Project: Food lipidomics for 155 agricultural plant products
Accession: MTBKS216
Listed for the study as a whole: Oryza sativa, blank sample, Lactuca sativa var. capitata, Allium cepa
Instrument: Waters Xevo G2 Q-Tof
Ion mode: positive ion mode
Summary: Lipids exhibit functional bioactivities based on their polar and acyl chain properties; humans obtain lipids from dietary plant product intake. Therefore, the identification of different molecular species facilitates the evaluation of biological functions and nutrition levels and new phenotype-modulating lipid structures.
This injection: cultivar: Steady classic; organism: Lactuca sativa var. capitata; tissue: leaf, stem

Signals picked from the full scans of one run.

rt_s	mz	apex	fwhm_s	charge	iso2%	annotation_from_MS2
103	520.3383	1.0e4	6	1	6	LPC 18:2, C26H50NO7P [M+H]+
104	478.2944	2.4e3	3	1	-
105	290.2326	7.5e3	4	-	-
105	201.1850	2.5e3	4	1	-
105	295.1891	1.9e3	4	-	-
107	273.2069	2.5e3	5	1	-
107	355.2833	4.6e3	4	1	-
107	274.1600	2.2e3	6	-	-
108	504.3222	2.5e4	5	1	7
108	487.2962	1.3e4	5	1	-
108	545.3497	3.4e3	6	-	-
108	546.3595	2.5e3	5	-	-
110	228.2328	6.1e3	6	1	-
111	995.8047	2.2e4	3	2	-
111	995.5555	1.9e4	4	2	-
111	995.3047	7.1e3	4	-	-
111	1326.7374	2.9e3	4	3	-
111	999.5586	1.6e3	4	-	-
113	534.3627	2.8e3	9	1	6
113	539.3182	2.6e3	5	-	-
115	496.3390	7.2e3	5	1	-
117	991.8174	2.2e4	3	1	-
117	992.3177	1.2e4	4	-	-
117	991.3153	8.1e3	3	-	-
118	991.5654	1.8e4	4	2	-
118	1321.4227	3.3e3	4	3	-
118	274.1582	2.3e3	3	1	-
119	353.2685	1.1e4	4	1	-
119	261.2208	3.5e3	4	1	-
119	384.3105	3.2e3	4	1	-
120	375.2624	9.4e3	4	1	-
120	370.2949	2.2e3	5	1	-
122	619.4357	9.7e3	3	1	8
122	522.3581	2.1e3	5	1	-
122	686.4555	1.9e3	2	-	-
122	618.4308	8.6e3	5	-	-
123	686.4480	2.2e3	4	-	-
123	893.4929	2.0e3	3	-	-
124	888.5421	3.5e3	3	1	36
124	611.2120	1.8e3	3	-	-
125	331.2838	1.7e3	3	1	-
125	336.3253	4.0e3	4	1	-
125	285.2214	2.1e3	4	1	-
127	285.2192	1.7e3	3	-	-
129	383.3156	8.9e3	4	1	-
129	352.3203	4.5e3	4	1	-
129	512.3376	1.8e3	4	-	-
130	566.3832	1.3e5	5	1	8
132	357.2991	1.7e3	4	-	-
133	704.4891	3.1e3	4	1	-
135	378.2724	1.8e3	5	-	-
136	263.2364	1.4e4	4	1	-
136	355.2835	1.1e4	5	1	-
136	377.2644	6.0e3	4	-	-
136	337.2721	5.9e3	5	1	-
136	372.3105	4.6e3	4	-	-
136	241.1797	4.1e3	5	-	-
136	245.2268	3.7e3	5	-	-
136	662.4418	2.3e3	5	1	-
138	315.2522	4.0e4	4	1	3
138	301.2365	3.6e3	4	-	-
138	1154.6665	4.3e3	5	3	-
138	814.5274	2.3e3	6	1	-
139	726.4810	3.5e4	5	1	12
139	731.4375	1.1e4	4	1	14
139	547.4020	3.3e3	5	-	-
139	801.5129	1.9e3	3	-	-
140	529.3901	7.6e3	7	1	10
140	772.4777	2.7e3	4	1	-
142	256.2627	4.1e4	4	1	-
142	511.5212	2.9e3	4	-	-
142	702.4677	2.7e3	8	1	19
144	826.5255	4.1e3	5	1	9
144	660.4248	1.8e3	7	-	-
146	784.4795	6.0e3	5	1	-
146	680.4918	2.2e3	6	1	-
150	1149.3279	6.1e3	6	3	-
150	1151.0046	3.1e3	5	-	-
150	282.2798	1.9e3	5	-	-
152	181.1227	4.1e3	9	-	-
152	678.4730	1.8e3	8	1	-
152	654.4340	1.6e3	5	-	-
153	601.4239	1.2e5	9	1	9	C40H57O4+
153	600.4172	6.4e4	22	-	-
153	583.4149	3.8e4	9	1	12
153	565.4048	1.4e4	8	1	-
153	757.4642	2.5e3	4	1	-
154	599.4112	4.2e3	9	-	-
154	636.4264	2.9e3	5	-	-
155	357.3005	2.5e3	6	-	-
155	798.4982	2.0e3	8	-	-
155	415.3009	1.6e3	4	-	-
156	828.5414	1.1e4	7	-	-
156	824.5551	3.6e3	10	1	18
156	1076.8975	2.1e3	5	3	-
157	786.4924	1.6e4	5	1	9
159	282.2217	3.4e4	5	1	-
162	601.4239	3.5e5	5	1	10	C40H57O4+
162	491.3517	3.4e3	4	1	-
162	221.1548	2.3e3	7	1	-
